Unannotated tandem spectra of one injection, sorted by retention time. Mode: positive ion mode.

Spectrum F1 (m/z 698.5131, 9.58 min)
115.1131 [10]
118.0966 [4]
173.1535 [6]
214.1511 [4]
231.1949 [4]
272.1941 [3]
313.2065 [2]
371.2419 [4]
429.2846 [4]
477.2156 [3]
502.3733 [2]
503.3418 [3]
543.3866 [4]
545.3578 [3]
561.3962 [2]
686.0224 [3]
687.4849 [7]
687.9912 [4]
690.0263 [2]
694.0545 [4]
694.5319 [13]
695.0391 [7]
695.5331 [4]
695.6643 [4]
696.0086 [100]
696.5095 [91]
697.0099 [48]

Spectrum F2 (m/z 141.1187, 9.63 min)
112.0875 [100]
113.0982 [11]
126.9694 [19]

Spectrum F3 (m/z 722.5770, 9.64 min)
101.0973 [27]
109.0688 [27]
115.1106 [39]
117.0911 [32]
173.1562 [62]
177.9362 [33]
193.0757 [26]
194.0299 [27]
238.2149 [26]
249.1607 [25]
283.2647 [90]
289.2838 [25]
312.8795 [27]
359.9316 [33]
372.2373 [26]
384.2156 [31]
384.2975 [29]
428.3083 [26]
520.3383 [26]
590.7493 [25]
661.4478 [29]
673.5032 [29]
715.0330 [31]
716.0514 [26]
718.1864 [30]
719.5406 [31]
720.0311 [27]
720.6300 [100]

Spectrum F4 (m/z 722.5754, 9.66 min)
115.1117 [42]
117.0899 [52]
123.9415 [31]
157.1202 [28]
173.1542 [71]
188.0995 [30]
231.1952 [60]
232.1990 [47]
233.1743 [34]
269.7146 [28]
283.2632 [100]
495.3883 [28]
521.4183 [29]
685.4386 [30]
714.0350 [58]
714.5347 [52]
715.0511 [38]
716.0515 [33]
717.5026 [38]
719.5230 [29]
719.5961 [28]
720.5640 [31]
720.6236 [61]

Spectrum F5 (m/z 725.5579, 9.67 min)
101.0913 [7]
108.0827 [4]
115.1116 [14]
117.0888 [9]
173.1554 [17]
174.1582 [6]
233.1725 [11]
243.1705 [5]
250.1943 [7]
269.7148 [5]
298.7437 [5]
328.2635 [4]
337.1024 [9]
359.7506 [4]
416.2237 [4]
445.3151 [6]
692.7189 [4]
714.1057 [8]
714.5477 [5]
718.4689 [5]
722.3312 [8]
722.4285 [4]
722.5530 [66]
722.6854 [5]
722.8833 [5]
723.0523 [100]
723.5539 [38]
724.0527 [12]

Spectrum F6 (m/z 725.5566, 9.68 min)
115.1114 [6]
117.0905 [8]
118.0952 [3]
173.1539 [16]
174.1574 [5]
175.1358 [4]
231.1898 [3]
233.1747 [9]
269.7140 [5]
291.2153 [4]
298.7412 [3]
357.2848 [3]
371.2419 [3]
685.4246 [3]
693.3572 [3]
714.0345 [3]
714.5320 [8]
715.0142 [4]
717.5279 [3]
720.5058 [3]
722.0465 [4]
722.4617 [3]
722.5525 [100]
722.6454 [5]
723.0518 [86]
723.4594 [3]
723.5526 [45]
724.0535 [11]

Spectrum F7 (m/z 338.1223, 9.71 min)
135.0036 [100]
137.1325 [89]
171.1439 [74]
184.0774 [70]
184.8956 [74]
194.1184 [70]
223.1931 [74]
274.8598 [81]
302.2002 [81]
324.1160 [74]

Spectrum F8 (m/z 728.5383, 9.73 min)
115.1125 [4]
173.1530 [10]
231.1976 [4]
301.2160 [4]
337.1042 [4]
371.2411 [3]
388.2858 [2]
427.3102 [3]
429.2833 [5]
485.3482 [3]
496.8361 [3]
685.4368 [6]
686.4352 [3]
716.5168 [4]
717.5181 [3]
724.5453 [4]
725.0279 [44]
725.5302 [100]
725.8630 [3]
726.0331 [49]
726.5359 [33]
727.0373 [8]

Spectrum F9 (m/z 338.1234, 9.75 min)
158.9685 [71]
321.2305 [100]

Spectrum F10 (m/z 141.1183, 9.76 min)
98.0733 [13]
98.9607 [7]
112.0875 [100]
113.0909 [10]
115.9598 [11]
127.0775 [10]
128.9671 [10]

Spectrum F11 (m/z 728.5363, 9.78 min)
115.1120 [21]
116.1120 [20]
117.0931 [18]
173.1539 [41]
214.1526 [41]
231.1969 [31]
232.2031 [15]
233.1779 [20]
243.1738 [38]
272.1947 [35]
272.7043 [16]
273.1996 [18]
289.2417 [15]
293.2061 [13]
301.2140 [56]
347.2739 [23]
427.3031 [16]
485.3556 [17]
598.4578 [15]
601.4340 [16]
621.4218 [14]
716.5098 [13]
717.0225 [15]
717.4977 [13]
725.0275 [88]
725.5330 [100]
726.0348 [87]
726.5369 [29]

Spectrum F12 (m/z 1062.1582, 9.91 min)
98.0736 [3]
112.0872 [11]
141.1139 [100]
142.1131 [15]
223.1189 [3]
282.9111 [4]
288.9287 [3]
325.1620 [3]
367.9648 [3]
492.7321 [3]
584.9548 [3]
936.6082 [3]
977.7503 [3]

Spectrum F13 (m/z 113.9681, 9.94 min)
92.0046 [58]
97.9483 [40]
98.9596 [100]
100.9393 [47]
100.9567 [73]
101.0092 [64]
102.9507 [44]
108.9600 [49]
110.0153 [44]
110.9747 [42]
111.9642 [38]

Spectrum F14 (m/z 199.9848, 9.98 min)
89.9406 [5]
96.9604 [18]
97.9652 [11]
107.9502 [6]
112.9558 [8]
114.9703 [15]
115.9788 [15]
116.9746 [8]
117.9353 [13]
128.9524 [21]
130.9654 [24]
131.9740 [10]
132.9656 [6]
133.9743 [5]
135.9450 [20]
137.9611 [12]
138.9685 [5]
146.9611 [9]
148.9762 [15]
156.9660 [7]
158.9613 [100]
159.9677 [17]
160.9511 [24]
176.9689 [31]
177.9775 [16]
178.9631 [15]
194.9695 [8]
195.9783 [5]

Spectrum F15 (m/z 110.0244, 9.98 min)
90.0082 [43]
92.8984 [13]
99.0122 [100]
100.0115 [17]
101.0101 [15]

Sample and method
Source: Homo sapiens
Mass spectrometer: maXis
Sample: material: skin swab
Title: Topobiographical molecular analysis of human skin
